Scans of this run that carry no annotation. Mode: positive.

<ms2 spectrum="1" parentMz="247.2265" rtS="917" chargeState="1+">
<mz>89.098 107.092 123.146 124.090 135.075 149.084 163.132 177.163 191.080 229.198</mz>
<i>25 100 5 5 7 14 14 19 26 34</i>
</ms2>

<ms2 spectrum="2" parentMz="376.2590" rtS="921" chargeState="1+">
<mz>274.266 275.168 291.220 292.214 293.176 302.250 318.293 358.235 359.237 376.264</mz>
<i>7 5 9 8 10 6 5 36 12 100</i>
</ms2>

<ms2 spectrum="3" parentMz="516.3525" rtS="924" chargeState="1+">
<mz>277.271 359.222 373.186 377.338 404.296 471.343 481.297 498.468 499.371 507.665</mz>
<i>4 48 9 11 19 100 5 10 92 3</i>
</ms2>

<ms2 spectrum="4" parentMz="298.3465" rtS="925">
<mz>154.117 200.155 245.300 252.246 262.249 263.250 270.308 280.236 281.231 298.350</mz>
<i>9 12 8 4 10 42 44 89 100 91</i>
</ms2>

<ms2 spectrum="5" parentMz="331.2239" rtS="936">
<mz>149.167 209.195 247.255 261.139 271.209 274.978 285.136 303.359 312.348 313.256</mz>
<i>5 4 4 100 5 5 3 6 5 18</i>
</ms2>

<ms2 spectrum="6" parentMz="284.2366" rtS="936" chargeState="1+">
<mz>123.140 152.199 228.154 239.242 248.232 249.301 253.270 256.258 266.237 267.180</mz>
<i>5 6 5 16 32 4 5 24 100 12</i>
</ms2>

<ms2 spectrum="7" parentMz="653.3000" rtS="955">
<mz>541.163 546.907 579.258 597.248 598.260 635.310 653.295</mz>
<i>19 2 7 100 4 10 12</i>
</ms2>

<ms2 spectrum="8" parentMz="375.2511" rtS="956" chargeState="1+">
<mz>207.137 259.144 274.168 291.194 315.229 318.181 332.233 375.252</mz>
<i>2 4 8 92 2 7 2 100</i>
</ms2>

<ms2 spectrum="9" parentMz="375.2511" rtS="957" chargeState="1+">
<mz>259.178 274.197 291.209 292.168 301.267 317.274 318.215 331.316 357.315 358.269</mz>
<i>30 69 100 7 5 17 19 6 19 5</i>
</ms2>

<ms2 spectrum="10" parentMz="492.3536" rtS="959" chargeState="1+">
<mz>363.311 364.234 379.281 380.329 392.834 405.169 436.312 474.282 475.247 483.926</mz>
<i>6 6 15 25 24 100 5 22 28 19</i>
</ms2>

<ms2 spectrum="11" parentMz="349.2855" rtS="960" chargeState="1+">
<mz>97.108 109.135 123.099 149.092 151.190 165.133 191.200 293.241 313.327 331.301</mz>
<i>7 13 12 9 10 9 15 8 12 100</i>
</ms2>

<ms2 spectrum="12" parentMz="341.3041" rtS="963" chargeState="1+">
<mz>135.097 138.104 151.161 183.144 201.151 214.264 219.150 285.205 299.338 323.302</mz>
<i>7 11 7 44 7 7 100 13 7 49</i>
</ms2>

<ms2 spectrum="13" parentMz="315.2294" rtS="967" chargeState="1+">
<mz>117.084 133.119 149.108 193.168 209.177 217.125 231.172 259.072 297.245 298.313</mz>
<i>70 16 23 18 18 16 15 42 100 49</i>
</ms2>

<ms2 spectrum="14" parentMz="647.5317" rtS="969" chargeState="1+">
<mz>396.266 508.399 526.549 534.616 535.427 547.616 563.495 600.589 629.540 630.557</mz>
<i>7 64 10 5 100 6 6 33 15 7</i>
</ms2>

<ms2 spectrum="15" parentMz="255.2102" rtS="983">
<mz>145.095 159.185 173.113 185.141 195.124 199.157 213.174 219.206 227.132 237.213</mz>
<i>9 8 8 12 100 41 8 21 6 69</i>
</ms2>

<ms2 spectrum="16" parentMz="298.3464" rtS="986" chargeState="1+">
<mz>123.164 220.248 245.211 256.181 262.295 263.238 270.273 280.278 281.261 282.138</mz>
<i>3 3 3 3 10 17 57 100 37 2</i>
</ms2>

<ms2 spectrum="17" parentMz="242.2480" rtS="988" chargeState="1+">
<mz>171.168 186.072 189.218 196.209 200.223 206.166 207.204 210.176 224.117 225.261</mz>
<i>14 10 11 10 19 30 31 12 100 61</i>
</ms2>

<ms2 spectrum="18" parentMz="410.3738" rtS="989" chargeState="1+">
<mz>288.226 298.322 350.369 352.354 354.189 364.437 365.401 392.367 393.375 410.378</mz>
<i>10 7 48 20 8 7 9 100 35 14</i>
</ms2>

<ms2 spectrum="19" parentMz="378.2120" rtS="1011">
<mz>95.085 97.065 109.101 114.093 115.074 123.082 123.117 157.091 161.099 360.325</mz>
<i>93 71 84 47 62 57 62 46 45 100</i>
</ms2>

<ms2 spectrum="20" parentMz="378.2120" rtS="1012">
<mz>97.125 115.118 123.063 227.226 248.242 322.231 333.337 346.363 360.309 361.214</mz>
<i>11 10 10 9 9 11 18 10 100 41</i>
</ms2>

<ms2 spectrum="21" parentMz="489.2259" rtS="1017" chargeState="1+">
<mz>105.095 119.039 229.067 265.137 293.104 369.193 383.166 433.267 471.331 472.365</mz>
<i>45 33 37 31 80 77 100 25 54 28</i>
</ms2>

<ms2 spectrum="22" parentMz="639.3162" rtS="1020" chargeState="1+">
<mz>181.026 369.182 377.091 433.154 526.184 527.188 582.246 583.250 611.326 639.316</mz>
<i>8 48 7 11 13 31 20 100 40 30</i>
</ms2>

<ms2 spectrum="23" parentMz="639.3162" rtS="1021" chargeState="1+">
<mz>369.162 433.136 527.243 581.521 582.266 583.238 583.907 611.327 621.359 622.503</mz>
<i>6 3 4 2 19 100 3 61 4 5</i>
</ms2>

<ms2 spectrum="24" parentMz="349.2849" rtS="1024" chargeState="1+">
<mz>109.131 123.109 149.193 151.182 191.154 235.292 291.242 293.207 313.373 331.290</mz>
<i>11 18 12 10 13 9 12 11 12 100</i>
</ms2>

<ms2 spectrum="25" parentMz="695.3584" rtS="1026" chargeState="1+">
<mz>607.680 619.482 635.629 637.496 665.543 676.784 677.683 678.623 686.470 687.137</mz>
<i>11 15 13 36 14 14 100 72 73 67</i>
</ms2>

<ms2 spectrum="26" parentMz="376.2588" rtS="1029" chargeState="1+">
<mz>136.170 292.310 293.211 302.009 316.211 341.172 348.331 357.402 358.266 359.176</mz>
<i>10 12 29 16 14 16 11 12 100 60</i>
</ms2>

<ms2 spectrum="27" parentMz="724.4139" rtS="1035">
<mz>171.184 650.355 666.562 672.433 689.627 693.950 694.912 706.633 707.532 715.938</mz>
<i>21 19 25 20 40 22 31 62 74 100</i>
</ms2>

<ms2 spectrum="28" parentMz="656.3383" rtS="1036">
<mz>544.455 580.483 599.414 600.330 611.480 612.508 621.518 638.738 639.402</mz>
<i>4 2 4 26 2 2 3 12 100</i>
</ms2>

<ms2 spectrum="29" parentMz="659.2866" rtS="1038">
<mz>255.299 256.309 283.327 459.314 460.364 547.389 639.462 641.535 642.534 650.837</mz>
<i>6 6 7 15 11 7 10 53 100 64</i>
</ms2>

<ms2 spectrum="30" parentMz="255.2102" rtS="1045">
<mz>131.097 157.181 159.093 171.112 185.158 195.143 199.177 219.232 227.220 237.210</mz>
<i>7 8 8 12 16 42 54 29 10 100</i>
</ms2>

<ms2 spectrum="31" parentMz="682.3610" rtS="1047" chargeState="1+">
<mz>255.213 637.287 664.550 665.447 673.883</mz>
<i>13 100 5 65 4</i>
</ms2>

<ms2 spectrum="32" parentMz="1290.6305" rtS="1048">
<mz>505.487 541.408 595.491 654.540 699.894 981.412 1058.976 1223.891 1254.626 1272.792</mz>
<i>56 53 48 100 44 61 61 51 81 91</i>
</ms2>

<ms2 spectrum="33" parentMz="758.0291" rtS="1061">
<mz>255.178 281.203 340.001 503.068 646.436 700.700 722.587 739.621 740.577 741.602</mz>
<i>14 19 34 12 36 10 21 17 100 29</i>
</ms2>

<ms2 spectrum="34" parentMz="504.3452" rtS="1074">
<mz>255.211 363.266 445.320 469.411 486.318 487.317 495.947</mz>
<i>12 11 6 2 13 12 100</i>
</ms2>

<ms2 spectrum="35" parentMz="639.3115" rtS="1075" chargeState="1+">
<mz>369.182 393.086 394.090 395.092 526.184 527.187 582.246 583.249 611.327 639.314</mz>
<i>10 4 7 7 14 31 21 100 9 18</i>
</ms2>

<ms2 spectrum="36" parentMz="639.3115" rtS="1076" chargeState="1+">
<mz>527.289 581.511 582.422 583.326 611.386</mz>
<i>3 2 22 100 14</i>
</ms2>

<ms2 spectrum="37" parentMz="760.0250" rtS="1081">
<mz>227.190 309.187 547.362 593.470 647.491 729.943 741.679 742.752 743.548 751.922</mz>
<i>18 33 23 14 17 58 14 35 100 53</i>
</ms2>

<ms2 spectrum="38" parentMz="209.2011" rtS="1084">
<mz>111.089 121.134 135.147 149.044 151.200 163.150 167.092 191.128</mz>
<i>2 6 7 53 8 6 32 100</i>
</ms2>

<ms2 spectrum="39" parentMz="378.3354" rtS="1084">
<mz>99.044 109.101 122.855 123.117 177.965 260.140 313.755 343.225 360.291</mz>
<i>39 37 29 30 30 34 30 100 81</i>
</ms2>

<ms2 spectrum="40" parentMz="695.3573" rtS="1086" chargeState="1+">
<mz>309.287 633.452 635.577 637.489 639.294 659.354 665.222 677.672 678.544 686.760</mz>
<i>6 5 5 8 12 5 7 26 15 100</i>
</ms2>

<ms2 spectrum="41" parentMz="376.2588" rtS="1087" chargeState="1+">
<mz>123.144 292.218 293.288 302.217 316.295 341.288 348.381 357.405 358.315 359.198</mz>
<i>11 10 58 32 13 12 21 20 100 63</i>
</ms2>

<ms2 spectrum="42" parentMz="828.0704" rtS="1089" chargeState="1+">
<mz>199.110 255.262 339.952 453.990 635.482 759.599 809.908 811.045 811.808 819.046</mz>
<i>4 5 40 100 10 8 8 72 15 5</i>
</ms2>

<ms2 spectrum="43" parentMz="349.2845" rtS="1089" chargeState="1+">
<mz>109.092 123.104 149.176 151.104 165.169 265.238 291.258 293.293 313.283 331.294</mz>
<i>11 13 11 10 8 8 17 10 16 100</i>
</ms2>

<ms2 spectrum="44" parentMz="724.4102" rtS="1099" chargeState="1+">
<mz>615.436 638.413 661.447 666.553 688.375 689.458 694.563 706.675 707.647 715.905</mz>
<i>9 9 10 12 10 100 11 35 31 15</i>
</ms2>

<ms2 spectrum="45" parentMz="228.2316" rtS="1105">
<mz>97.129 170.217 175.176 192.148 193.169 210.235 211.178</mz>
<i>5 2 37 5 89 23 100</i>
</ms2>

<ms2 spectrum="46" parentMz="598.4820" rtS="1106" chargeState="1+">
<mz>255.222 291.266 460.397 487.403 535.338 542.078 563.386 580.533 581.409 589.965</mz>
<i>21 4 3 6 3 7 3 13 100 4</i>
</ms2>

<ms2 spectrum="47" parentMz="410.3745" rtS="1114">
<mz>130.084 288.257 289.312 350.301 352.343 364.345 365.342 369.087 392.332 393.350</mz>
<i>15 9 9 8 27 8 12 14 100 36</i>
</ms2>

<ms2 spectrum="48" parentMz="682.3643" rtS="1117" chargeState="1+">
<mz>255.212 637.270 637.964 664.485 665.453 673.652</mz>
<i>16 100 2 6 83 5</i>
</ms2>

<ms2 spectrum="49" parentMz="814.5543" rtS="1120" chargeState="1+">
<mz>255.214 256.178 798.505</mz>
<i>19 11 100</i>
</ms2>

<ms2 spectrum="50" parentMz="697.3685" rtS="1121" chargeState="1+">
<mz>323.395 591.286 610.613 637.317 638.694 639.404 662.738 679.536 680.512 689.015</mz>
<i>14 26 9 19 10 100 5 17 26 6</i>
</ms2>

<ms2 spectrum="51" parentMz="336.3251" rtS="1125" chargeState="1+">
<mz>95.085 97.101 109.101 121.101 123.117 128.107 135.117 301.289 319.299 336.324</mz>
<i>20 12 19 11 15 10 12 54 93 100</i>
</ms2>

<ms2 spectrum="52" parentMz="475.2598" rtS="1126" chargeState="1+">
<mz>251.046 289.063 307.073 307.109 345.125 363.138 401.188 419.198 475.259</mz>
<i>3 11 18 17 48 77 61 100 4</i>
</ms2>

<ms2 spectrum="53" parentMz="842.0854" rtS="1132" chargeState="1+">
<mz>255.275 339.957 421.808 440.024 467.988 485.996 657.644 823.784 824.946 825.685</mz>
<i>5 48 3 2 100 14 2 8 61 3</i>
</ms2>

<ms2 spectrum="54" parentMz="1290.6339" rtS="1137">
<mz>447.199 711.438 741.501 933.456 1089.799 1132.938 1220.582 1227.670 1255.785 1273.063</mz>
<i>36 32 34 37 40 100 32 33 32 59</i>
</ms2>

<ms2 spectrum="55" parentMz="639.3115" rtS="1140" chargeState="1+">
<mz>369.156 527.203 581.631 582.419 583.268 611.378</mz>
<i>2 3 2 23 100 22</i>
</ms2>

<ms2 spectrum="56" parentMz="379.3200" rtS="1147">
<mz>95.085 109.101 121.101 123.117 137.133 149.132 151.148 343.224 361.310 379.318</mz>
<i>26 65 20 48 26 27 32 46 53 100</i>
</ms2>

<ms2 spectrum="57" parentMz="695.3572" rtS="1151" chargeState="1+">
<mz>227.206 283.201 307.275 308.372 637.556 639.375 677.378 678.277 686.427 687.038</mz>
<i>8 15 6 6 10 10 26 70 100 54</i>
</ms2>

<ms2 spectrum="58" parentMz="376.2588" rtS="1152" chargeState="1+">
<mz>99.127 209.108 247.301 293.195 302.232 320.343 330.365 341.273 358.338 359.215</mz>
<i>7 8 6 59 33 8 6 17 100 58</i>
</ms2>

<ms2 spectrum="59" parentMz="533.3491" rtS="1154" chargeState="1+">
<mz>255.223 392.288 421.249 473.416 475.487 477.345 487.454 515.427 516.337 524.720</mz>
<i>38 71 29 25 22 23 18 100 44 44</i>
</ms2>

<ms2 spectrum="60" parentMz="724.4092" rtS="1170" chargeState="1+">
<mz>637.473 638.376 661.465 666.547 675.504 689.621 694.884 706.478 707.507 715.705</mz>
<i>23 18 22 16 19 15 28 100 80 36</i>
</ms2>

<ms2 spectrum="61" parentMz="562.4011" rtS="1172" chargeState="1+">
<mz>231.114 283.338 352.304 353.319 475.429 476.421 532.277 544.488 545.359 553.949</mz>
<i>5 21 16 6 9 13 6 23 16 100</i>
</ms2>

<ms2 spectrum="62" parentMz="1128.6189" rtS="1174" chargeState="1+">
<mz>476.342 519.353 520.450 598.329 653.347 654.509 664.105 986.659 1084.747 1111.884</mz>
<i>52 77 74 50 48 89 75 52 50 100</i>
</ms2>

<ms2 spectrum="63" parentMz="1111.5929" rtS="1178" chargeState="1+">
<mz>251.047 307.109 363.172 393.086 419.234 525.180 581.242 637.305</mz>
<i>9 31 100 4 22 12 58 19</i>
</ms2>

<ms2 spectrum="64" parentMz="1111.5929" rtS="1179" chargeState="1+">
<mz>251.044 307.111 363.185 419.202 475.264 525.212 581.277 637.371</mz>
<i>10 9 28 25 43 4 24 100</i>
</ms2>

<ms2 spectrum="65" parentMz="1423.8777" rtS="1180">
<mz>593.730 816.517 944.629 1186.630 1362.732 1379.370 1387.874 1393.843 1395.489 1406.736</mz>
<i>49 47 39 64 54 71 79 54 100 83</i>
</ms2>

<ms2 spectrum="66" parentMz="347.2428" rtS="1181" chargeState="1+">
<mz>123.144 165.194 189.186 191.221 193.176 207.177 225.186 235.081 291.132 329.276</mz>
<i>14 21 17 14 16 23 33 21 76 100</i>
</ms2>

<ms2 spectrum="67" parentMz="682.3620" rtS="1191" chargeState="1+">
<mz>255.209 581.281 637.369 664.860 665.511 673.404 674.114</mz>
<i>12 2 100 6 55 3 4</i>
</ms2>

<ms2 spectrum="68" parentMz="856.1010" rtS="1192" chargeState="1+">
<mz>339.955 419.359 436.050 482.032 500.084 769.513 837.767 838.963 839.651</mz>
<i>36 5 6 100 25 2 5 39 4</i>
</ms2>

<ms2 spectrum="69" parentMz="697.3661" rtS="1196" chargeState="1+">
<mz>323.316 355.151 610.570 637.373 638.331 639.372 678.807 679.587 680.457 688.742</mz>
<i>12 4 6 14 9 100 5 17 15 5</i>
</ms2>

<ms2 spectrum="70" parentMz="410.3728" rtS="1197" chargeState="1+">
<mz>336.267 350.421 352.344 365.394 368.346 369.304 374.334 391.473 392.386 393.300</mz>
<i>6 8 38 9 5 9 15 11 100 33</i>
</ms2>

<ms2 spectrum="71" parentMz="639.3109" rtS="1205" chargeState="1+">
<mz>369.183 393.086 394.090 395.092 526.184 527.187 582.246 583.250 611.327 639.315</mz>
<i>13 4 7 6 14 29 21 100 11 21</i>
</ms2>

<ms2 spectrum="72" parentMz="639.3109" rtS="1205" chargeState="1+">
<mz>369.195 527.254 581.539 582.520 583.317 611.389</mz>
<i>2 3 2 28 100 20</i>
</ms2>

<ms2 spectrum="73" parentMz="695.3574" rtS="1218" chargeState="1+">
<mz>227.233 283.278 307.378 309.360 637.378 639.378 665.226 677.633 678.520 686.665</mz>
<i>5 10 6 10 7 4 10 25 30 100</i>
</ms2>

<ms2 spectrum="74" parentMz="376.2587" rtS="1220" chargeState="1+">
<mz>83.064 85.063 109.090 113.047 131.051 293.201 302.161 357.327 358.318 359.284</mz>
<i>15 15 9 36 69 45 29 13 100 42</i>
</ms2>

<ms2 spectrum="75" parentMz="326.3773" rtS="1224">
<mz>266.285 267.269 284.295 291.269 298.311 308.295 309.279 326.378</mz>
<i>1 2 1 1 15 1 1 100</i>
</ms2>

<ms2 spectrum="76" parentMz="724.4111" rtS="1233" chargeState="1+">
<mz>309.302 638.441 661.435 666.580 689.571 698.199 706.666 707.599 712.947 715.859</mz>
<i>18 24 43 44 19 21 82 100 22 37</i>
</ms2>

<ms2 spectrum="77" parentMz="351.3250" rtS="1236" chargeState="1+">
<mz>123.107 127.127 149.131 151.145 165.203 239.216 267.282 293.334 295.170 333.336</mz>
<i>6 9 9 15 5 57 4 8 13 100</i>
</ms2>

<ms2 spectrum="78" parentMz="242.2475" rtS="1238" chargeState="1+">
<mz>130.089 143.094 169.186 185.200 189.225 200.200 206.108 207.181 224.255 225.177</mz>
<i>3 4 3 3 54 6 7 91 52 100</i>
</ms2>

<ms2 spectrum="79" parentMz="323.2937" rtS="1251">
<mz>95.085 109.101 123.117 137.133 151.148 165.164 265.253 281.284 305.284 323.296</mz>
<i>14 28 36 10 11 12 31 22 22 100</i>
</ms2>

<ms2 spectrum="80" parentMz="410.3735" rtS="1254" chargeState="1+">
<mz>282.333 350.415 352.347 364.334 365.394 369.042 374.376 391.428 392.375 393.349</mz>
<i>6 7 39 8 5 16 12 11 100 27</i>
</ms2>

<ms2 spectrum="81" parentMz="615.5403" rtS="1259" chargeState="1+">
<mz>140.126 364.308 460.441 461.422 475.445 476.457 501.487 502.509 503.445 597.508</mz>
<i>6 3 12 3 20 38 6 81 100 2</i>
</ms2>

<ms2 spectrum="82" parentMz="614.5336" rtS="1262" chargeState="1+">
<mz>140.142 363.331 460.467 475.442 501.484 502.450 503.286 542.518 597.479 599.656</mz>
<i>5 2 12 34 10 100 2 2 2 3</i>
</ms2>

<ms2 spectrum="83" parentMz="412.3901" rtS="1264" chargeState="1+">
<mz>227.147 239.153 352.341 354.351 356.349 370.280 376.334 377.382 394.274 395.314</mz>
<i>14 15 72 21 14 17 28 13 100 94</i>
</ms2>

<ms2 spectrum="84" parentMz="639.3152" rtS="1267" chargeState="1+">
<mz>181.026 369.182 377.091 433.154 526.184 527.188 582.246 583.250 611.326 639.317</mz>
<i>9 52 7 13 13 31 20 100 44 30</i>
</ms2>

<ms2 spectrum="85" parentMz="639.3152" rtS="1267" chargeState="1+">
<mz>369.187 433.188 527.176 581.468 582.424 583.252 611.327 621.289</mz>
<i>7 3 4 2 26 100 83 4</i>
</ms2>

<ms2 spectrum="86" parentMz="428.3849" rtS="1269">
<mz>309.259 325.391 340.998 365.336 370.343 372.210 383.316 393.329 410.291 411.331</mz>
<i>81 10 20 38 10 39 46 27 59 100</i>
</ms2>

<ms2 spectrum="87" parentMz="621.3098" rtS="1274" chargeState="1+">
<mz>353.243 395.259 396.300 507.448 508.439 509.383 565.281 566.302 603.474 612.168</mz>
<i>6 6 10 9 46 10 100 14 5 6</i>
</ms2>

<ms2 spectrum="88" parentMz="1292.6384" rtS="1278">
<mz>455.683 581.516 944.951 974.234 975.041 1049.411 1192.092 1232.697 1257.815 1262.825</mz>
<i>44 25 20 100 26 36 18 24 19 25</i>
</ms2>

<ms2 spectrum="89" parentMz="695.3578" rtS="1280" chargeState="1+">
<mz>184.155 283.322 284.340 307.357 639.351 676.747 677.636 678.441 686.441 687.094</mz>
<i>14 22 14 19 32 14 91 100 93 95</i>
</ms2>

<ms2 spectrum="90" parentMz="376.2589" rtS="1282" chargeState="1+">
<mz>109.078 113.131 131.044 293.220 302.242 320.220 331.373 357.358 358.325 359.252</mz>
<i>11 35 63 60 47 19 14 20 100 47</i>
</ms2>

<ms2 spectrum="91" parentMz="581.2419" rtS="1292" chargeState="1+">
<mz>147.117 239.048 295.110 337.024 393.087 394.091 469.119 525.182 526.185 581.244</mz>
<i>6 6 3 32 47 5 22 94 15 100</i>
</ms2>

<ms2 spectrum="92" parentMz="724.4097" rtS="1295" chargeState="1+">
<mz>309.312 637.234 638.404 661.592 666.667 689.601 706.685 707.511 715.499 716.319</mz>
<i>21 28 41 39 15 20 79 100 39 20</i>
</ms2>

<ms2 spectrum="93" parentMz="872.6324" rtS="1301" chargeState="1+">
<mz>309.293 335.303 353.232 441.336 687.616 811.605 812.591 855.002 855.628</mz>
<i>51 2 5 4 2 2 4 10 100</i>
</ms2>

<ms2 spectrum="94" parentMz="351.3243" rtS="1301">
<mz>109.121 123.089 151.167 191.176 229.291 239.241 293.234 295.249 333.337 335.412</mz>
<i>12 11 12 8 13 67 14 14 100 73</i>
</ms2>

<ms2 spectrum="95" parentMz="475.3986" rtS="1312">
<mz>209.144 321.332 363.304 401.256 403.408 419.211 457.368 460.394 466.528</mz>
<i>2 11 38 2 4 100 6 8 3</i>
</ms2>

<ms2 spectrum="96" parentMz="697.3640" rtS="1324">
<mz>283.243 323.311 610.486 637.533 638.563 639.464 641.339 679.569 680.440 688.481</mz>
<i>43 69 45 81 27 99 16 100 94 30</i>
</ms2>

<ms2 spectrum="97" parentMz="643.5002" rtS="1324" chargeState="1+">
<mz>140.107 377.254 378.261 445.316 475.313 489.379 501.379 531.376 557.441 643.501</mz>
<i>4 9 6 59 11 16 5 74 25 100</i>
</ms2>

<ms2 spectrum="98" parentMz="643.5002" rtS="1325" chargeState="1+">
<mz>378.268 445.306 475.308 489.399 490.420 501.390 531.354 557.429 587.388 613.482</mz>
<i>6 11 4 3 5 3 100 18 3 5</i>
</ms2>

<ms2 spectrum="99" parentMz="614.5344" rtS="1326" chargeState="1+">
<mz>140.166 363.299 460.499 475.485 501.528 502.480 503.461 599.586</mz>
<i>4 2 11 29 8 100 4 3</i>
</ms2>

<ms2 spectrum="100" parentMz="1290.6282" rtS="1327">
<mz>559.422 597.299 907.359 960.681 972.237 998.436 1114.856 1220.870 1261.001 1273.891</mz>
<i>43 43 77 32 60 42 37 100 45 67</i>
</ms2>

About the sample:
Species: Homo sapiens
MS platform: LTQ Orbitrap Velos
Preparation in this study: MPLEx chloroform/methanol extraction, lipid (organic) phase analysed by LC-MS/MS on LTQ Orbitrap Velos, HSS T3 column, positive mode.
This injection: material: primary human microvascular endothelial cells; extract: MPLEx chloroform phase (lipids); treatment: icMERS-CoV infection; method: lipidomics, positive mode, HSS T3 column, LTQ Orbitrap Velos; time: 24 h
Study: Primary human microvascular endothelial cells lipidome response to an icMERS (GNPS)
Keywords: omics, lipidomics, MERS-CoV
Accession: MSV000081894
